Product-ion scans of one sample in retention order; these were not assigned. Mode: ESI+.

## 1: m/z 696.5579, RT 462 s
- dominant, over 33%: 309.280
- intermediate, 8 to 33%: 679.494 / 310.281 / 680.501
- minor, up to 8%: 133.085 / 177.112

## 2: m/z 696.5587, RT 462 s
- dominant, over 33%: 309.279
- intermediate, 8 to 33%: 679.499 / 310.282 / 680.504
- minor, up to 8%: 133.085 / 177.116

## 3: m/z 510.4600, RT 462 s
- dominant, over 33%: 493.408 / 283.174
- intermediate, 8 to 33%: 494.413 / 177.113 / 133.086 / 449.386 / 299.295
- minor, up to 8%: 495.404 / 111.115 / 162.112 / 502.295 / 174.134 / 112.084 / 145.099 / 210.110 / 130.079 / 167.104 / 285.849 / 297.300 / 324.236 / 131.067 / 198.987 / 209.114 / 219.177 / 300.304 / 392.746 / 211.241 / 245.141

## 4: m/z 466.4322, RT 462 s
- dominant, over 33%: 449.383
- intermediate, 8 to 33%: 239.149 / 450.388 / 133.086 / 299.294 / 240.152
- minor, up to 8%: 177.113 / 451.392 / 405.356 / 169.190

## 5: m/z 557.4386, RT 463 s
- dominant, over 33%: 371.105 / 372.108 / 548.901 / 355.068 / 549.403 / 551.373 / 223.065 / 281.048 / 374.093 / 313.270 / 207.032
- intermediate, 8 to 33%: 131.070 / 551.887 / 555.426 / 356.067 / 541.419 / 285.014 / 428.267 / 540.396 / 539.392 / 133.085 / 227.914 / 554.463 / 177.114 / 179.112 / 331.173 / 300.062 / 347.279

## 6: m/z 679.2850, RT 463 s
- dominant, over 33%: 365.136 / 337.107
- intermediate, 8 to 33%: 366.139
- minor, up to 8%: 338.107 / 309.277

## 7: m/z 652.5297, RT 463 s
- dominant, over 33%: 309.280 / 337.103
- intermediate, 8 to 33%: 635.476 / 310.283 / 636.472 / 338.111
- minor, up to 8%: 221.138

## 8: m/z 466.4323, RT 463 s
- dominant, over 33%: 449.384 / 239.149 / 450.388 / 133.085
- intermediate, 8 to 33%: 299.291 / 451.387 / 240.153 / 177.109 / 103.056 / 343.320 / 135.094 / 151.092 / 300.297 / 275.273 / 141.162
- minor, up to 8%: 435.278 / 412.104 / 421.350 / 361.327 / 117.093 / 453.213 / 105.033 / 107.089 / 167.181 / 211.172 / 434.279 / 225.167 / 229.140

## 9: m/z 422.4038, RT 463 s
- dominant, over 33%: 405.358 / 195.123 / 406.361
- intermediate, 8 to 33%: 133.087 / 299.296 / 177.111 / 407.359
- minor, up to 8%: 196.126 / 171.136 / 211.241 / 127.147 / 121.099 / 107.085

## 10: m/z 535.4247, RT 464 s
- dominant, over 33%: 526.884 / 527.389 / 527.891
- intermediate, 8 to 33%: 529.872 / 177.110 / 529.363 / 201.096 / 221.139 / 141.113 / 497.199 / 526.835 / 133.084 / 195.105 / 243.149 / 341.766 / 512.497 / 533.381 / 300.865 / 421.252 / 455.187 / 136.989 / 219.127 / 333.190 / 497.334 / 195.978 / 237.148 / 357.359 / 447.319

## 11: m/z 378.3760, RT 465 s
- dominant, over 33%: 151.097 / 361.330 / 133.085
- intermediate, 8 to 33%: 362.334 / 299.291 / 211.242 / 152.100 / 337.108
- minor, up to 8%: 339.183 / 363.337 / 212.040 / 161.099 / 111.120 / 199.004 / 312.196 / 155.181 / 157.104 / 171.034 / 241.080 / 256.279 / 119.018 / 125.133 / 134.086 / 151.124 / 159.119 / 179.000 / 359.184

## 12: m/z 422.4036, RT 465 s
- dominant, over 33%: 405.358 / 195.122
- intermediate, 8 to 33%: 339.287 / 406.363 / 340.287 / 171.139 / 133.089 / 177.113 / 408.331 / 269.219 / 107.068
- minor, up to 8%: 128.158 / 299.296 / 407.366 / 211.241 / 271.171 / 109.067 / 255.223 / 336.185 / 134.082 / 378.314 / 287.246 / 300.304 / 341.171 / 283.243 / 373.300 / 390.350 / 196.127

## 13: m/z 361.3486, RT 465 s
- dominant, over 33%: 163.075 / 105.033
- intermediate, 8 to 33%: 164.079
- minor, up to 8%: 151.097

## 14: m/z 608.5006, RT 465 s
- dominant, over 33%: 309.279 / 591.450
- intermediate, 8 to 33%: 310.284 / 592.454
- minor, up to 8%: 133.086 / 295.188 / 593.439 / 605.437 / 455.348 / 606.403 / 141.123 / 297.240 / 307.150

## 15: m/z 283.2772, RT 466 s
- dominant, over 33%: 247.241 / 135.117 / 149.133 / 265.252 / 121.101 / 139.111
- intermediate, 8 to 33%: 167.143 / 191.179 / 125.096 / 209.191 / 107.086 / 163.148 / 177.164 / 153.127 / 109.102 / 248.244 / 181.158 / 195.174 / 123.115 / 97.101 / 165.164 / 111.118 / 129.093 / 111.079 / 151.150 / 95.085 / 205.197 / 192.182

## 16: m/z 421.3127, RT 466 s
- dominant, over 33%: 339.286 / 340.290
- intermediate, 8 to 33%: 405.353 / 171.135 / 383.328 / 195.124 / 406.357
- minor, up to 8%: 380.211 / 419.310 / 339.186 / 402.347 / 97.064 / 127.078 / 277.202 / 341.284 / 401.326 / 107.068 / 129.087 / 299.309 / 153.161 / 155.181 / 221.121 / 251.045 / 342.279 / 107.085 / 144.073 / 169.104 / 279.162

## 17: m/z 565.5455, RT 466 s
- dominant, over 33%: 265.253 / 283.263 / 309.279 / 266.256
- intermediate, 8 to 33%: 547.423 / 247.243 / 529.497 / 547.508 / 310.282 / 284.267 / 121.100 / 125.095
- minor, up to 8%: 185.153 / 191.179 / 149.132 / 248.245 / 530.502 / 548.509 / 123.118 / 199.169 / 213.182 / 109.101 / 548.418 / 157.123 / 171.137 / 227.198 / 209.189 / 115.075

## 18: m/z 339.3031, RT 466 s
- dominant, over 33%: 337.104
- intermediate, 8 to 33%: 163.075
- minor, up to 8%: 321.276

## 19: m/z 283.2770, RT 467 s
- dominant, over 33%: 247.243 / 265.252 / 149.132 / 163.147
- intermediate, 8 to 33%: 135.117 / 111.116 / 181.159 / 177.164 / 153.127 / 125.095 / 195.172 / 209.190 / 109.101 / 121.101 / 167.143 / 111.082 / 266.254 / 248.246 / 143.107 / 157.123 / 191.180 / 205.195 / 171.140 / 185.151 / 115.075 / 107.086 / 129.094 / 139.110

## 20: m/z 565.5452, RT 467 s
- dominant, over 33%: 265.252 / 283.264 / 309.278
- intermediate, 8 to 33%: 547.506 / 247.241 / 266.256 / 529.498 / 284.266 / 310.283 / 209.186
- minor, up to 8%: 547.418 / 185.155 / 177.164 / 267.262 / 227.200 / 551.417 / 199.173 / 125.094 / 165.164 / 97.101 / 123.120 / 185.187 / 223.209 / 93.069 / 153.127 / 109.103 / 182.165 / 163.150

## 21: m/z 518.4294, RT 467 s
- dominant, over 33%: 245.137 / 309.279 / 313.273 / 483.369 / 227.126 / 310.282
- intermediate, 8 to 33%: 503.396 / 484.371 / 243.119 / 314.278 / 95.086 / 504.404 / 481.336 / 103.078 / 283.260 / 438.228 / 482.362 / 516.336 / 301.107 / 118.072 / 309.332 / 376.711 / 473.203 / 515.365 / 201.147 / 217.145 / 386.326 / 435.216

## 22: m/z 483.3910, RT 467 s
- dominant, over 33%: 481.353
- intermediate, 8 to 33%: 441.336 / 451.338 / 339.222 / 189.110 / 311.251 / 141.112 / 442.328 / 199.124 / 351.195 / 181.191 / 315.344 / 452.400 / 362.238 / 365.154 / 133.084 / 163.149 / 215.131 / 307.042 / 348.302 / 354.062 / 433.169 / 108.087 / 185.192 / 266.263 / 345.244 / 455.352 / 466.360

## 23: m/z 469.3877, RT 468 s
- dominant, over 33%: 460.844 / 463.325
- intermediate, 8 to 33%: 463.823 / 467.360 / 461.346 / 351.206 / 340.205 / 137.138 / 467.326 / 409.349 / 466.319 / 133.085 / 145.104 / 269.227 / 177.110 / 200.116 / 452.835 / 432.335 / 89.060 / 95.086 / 217.010 / 232.120 / 341.788 / 437.327 / 452.392 / 149.136 / 191.173 / 377.208

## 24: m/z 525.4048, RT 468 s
- dominant, over 33%: 523.360
- intermediate, 8 to 33%: 479.392
- minor, up to 8%: 522.339

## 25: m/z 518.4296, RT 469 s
- dominant, over 33%: 245.138 / 313.274 / 227.128 / 483.368
- intermediate, 8 to 33%: 314.278 / 481.351 / 482.352 / 228.133 / 243.123 / 484.372 / 171.100 / 123.084 / 125.094 / 233.075
- minor, up to 8%: 499.411 / 244.126 / 246.139 / 315.279 / 111.080 / 151.077 / 189.113 / 107.089 / 150.140 / 515.368 / 358.220 / 132.075 / 153.093 / 515.314

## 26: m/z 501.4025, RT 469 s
- dominant, over 33%: 227.128 / 245.138 / 313.273 / 483.371 / 314.279
- intermediate, 8 to 33%: 246.145 / 484.370 / 481.351 / 485.378 / 243.122 / 97.102 / 107.083 / 228.134 / 153.091 / 125.095 / 136.120 / 492.283 / 190.105
- minor, up to 8%: 175.143 / 249.176 / 351.259 / 155.925 / 163.091 / 255.232 / 316.301 / 341.255 / 468.376 / 123.078

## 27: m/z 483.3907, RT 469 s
- dominant, over 33%: 481.352 / 171.100 / 239.236
- intermediate, 8 to 33%: 480.345 / 481.295 / 105.074 / 190.122 / 469.332 / 440.403 / 133.082 / 227.203 / 283.175 / 460.292 / 141.109 / 223.202 / 239.146 / 243.233 / 439.390 / 481.805 / 181.102 / 227.124 / 339.210 / 436.116 / 449.807 / 468.386 / 169.084 / 218.148 / 227.179

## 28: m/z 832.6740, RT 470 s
- dominant, over 33%: 815.607
- intermediate, 8 to 33%: 523.362 / 521.344 / 816.614 / 313.309 / 357.333 / 117.093 / 591.361 / 817.616 / 401.360 / 221.140 / 133.087 / 309.192 / 327.200 / 535.341 / 358.341 / 818.613
- minor, up to 8%: 115.114 / 366.288 / 441.288 / 554.300 / 339.945 / 507.421 / 143.108 / 173.151 / 311.055 / 779.514 / 141.162

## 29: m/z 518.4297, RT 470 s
- dominant, over 33%: 483.367 / 227.129 / 313.272 / 245.137 / 484.372
- intermediate, 8 to 33%: 481.354 / 228.130 / 482.353 / 314.276
- minor, up to 8%: 485.378 / 246.141 / 95.086 / 126.098 / 243.123 / 125.094

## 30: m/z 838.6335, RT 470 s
- dominant, over 33%: 523.362
- intermediate, 8 to 33%: 835.637 / 834.640 / 337.102 / 524.366 / 836.568 / 554.282 / 836.645 / 818.653 / 365.138 / 221.127 / 405.339
- minor, up to 8%: 357.355 / 481.361 / 835.989 / 272.204 / 521.349 / 619.425 / 139.112 / 583.281 / 786.596 / 117.090 / 215.134 / 367.255 / 369.311 / 472.818 / 545.240 / 662.440

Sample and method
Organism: Homo sapiens
Mass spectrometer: maXis
Material: skin swab
Data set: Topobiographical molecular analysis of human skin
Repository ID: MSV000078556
